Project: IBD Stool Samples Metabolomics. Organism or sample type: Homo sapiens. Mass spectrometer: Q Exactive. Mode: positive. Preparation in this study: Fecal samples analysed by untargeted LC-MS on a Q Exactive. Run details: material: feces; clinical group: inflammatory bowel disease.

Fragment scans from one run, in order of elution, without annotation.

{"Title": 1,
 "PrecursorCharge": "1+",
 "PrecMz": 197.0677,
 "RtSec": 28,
 "mz_array": [70.0655,72.0811,81.0337,84.0811,96.0444,106.9920,125.0029,126.0665,137.0602,151.0760,151.0870,158.0030,171.0877,174.9854,179.1070,181.0600,191.0406,197.0676],
 "intensity_array": [0.06,0.05,0.10,0.07,0.05,0.06,0.07,0.06,0.05,0.05,0.05,0.07,0.06,0.12,0.11,0.06,0.06,1.00]}

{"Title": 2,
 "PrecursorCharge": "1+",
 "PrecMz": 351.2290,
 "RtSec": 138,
 "mz_array": [50.9190,70.0655,80.9480,86.0966,90.9767,109.1014,120.0811,125.0601,143.0817,150.8537,182.0815,193.0980,207.1131,214.9208,255.7330,343.8117,351.2280],
 "intensity_array": [0.04,0.06,0.09,0.16,0.08,0.14,0.11,0.05,0.07,0.05,0.07,0.08,0.10,0.05,0.05,0.06,1.00]}

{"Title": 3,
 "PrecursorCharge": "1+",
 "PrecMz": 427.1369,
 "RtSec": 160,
 "mz_array": [70.0655,72.0812,80.8793,84.0811,86.0966,91.8900,120.0811,124.0471,133.0655,133.9931,136.0759,302.8644,379.1159,384.1949,409.1254,427.1370],
 "intensity_array": [0.09,0.06,0.04,0.04,0.14,0.10,0.06,0.04,0.04,0.04,0.06,0.06,0.14,0.06,0.07,1.00]}

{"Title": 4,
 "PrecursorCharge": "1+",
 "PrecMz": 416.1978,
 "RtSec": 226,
 "mz_array": [71.0860,81.0705,85.1016,91.8898,101.0602,111.0445,121.1307,129.0552,130.0658,147.0658,161.1438,171.9755,183.1027,201.1134,213.0719,401.8663,405.2975,416.1971],
 "intensity_array": [0.12,0.06,0.05,0.07,0.09,0.11,0.05,0.13,0.12,0.07,0.05,0.05,0.05,0.11,0.05,0.04,0.04,1.00]}

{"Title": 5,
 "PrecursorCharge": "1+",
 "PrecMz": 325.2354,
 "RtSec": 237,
 "mz_array": [52.9048,75.0196,80.9482,89.0600,99.0252,101.0598,114.0899,186.2055,205.1231,217.0855,322.3546,325.2353],
 "intensity_array": [0.04,0.04,0.09,0.07,0.06,0.06,0.05,0.06,0.05,0.05,0.05,1.00]}

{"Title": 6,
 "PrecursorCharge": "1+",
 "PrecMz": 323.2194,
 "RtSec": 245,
 "mz_array": [80.9481,81.0701,86.9362,91.8889,92.0275,125.1111,131.0859,135.0809,170.1516,259.1725,323.2196],
 "intensity_array": [0.04,0.04,0.03,0.09,0.03,0.03,0.03,0.04,0.03,0.11,1.00]}

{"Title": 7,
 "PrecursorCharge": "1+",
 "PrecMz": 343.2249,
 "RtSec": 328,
 "mz_array": [67.0547,80.9480,83.0858,89.0598,90.9765,95.0855,99.0806,105.0337,124.1212,125.0965,133.0862,135.0443,140.0685,163.0755,209.0450,327.2026,328.0469,343.2245],
 "intensity_array": [0.03,0.07,0.03,0.07,0.05,0.05,0.05,0.05,0.03,0.05,0.05,0.05,0.03,0.07,0.08,0.03,0.03,1.00]}

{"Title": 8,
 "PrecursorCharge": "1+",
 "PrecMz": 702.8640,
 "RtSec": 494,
 "mz_array": [90.9767,158.9643,226.9517,227.9551,294.9391,362.9269,430.9151],
 "intensity_array": [0.53,0.57,1.00,0.04,0.03,0.13,0.03]}

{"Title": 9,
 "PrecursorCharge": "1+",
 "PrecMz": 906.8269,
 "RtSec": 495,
 "mz_array": [90.9768,157.9384,158.9642,160.9133,185.1613,204.9918,226.9517,227.9552,249.7835,361.7612,362.9272,365.9044,430.9149,507.2995,542.1763,637.3515,681.3117,729.6433],
 "intensity_array": [0.44,0.04,0.47,0.04,0.04,0.04,1.00,0.06,0.04,0.04,0.14,0.04,0.11,0.04,0.04,0.04,0.05,0.04]}
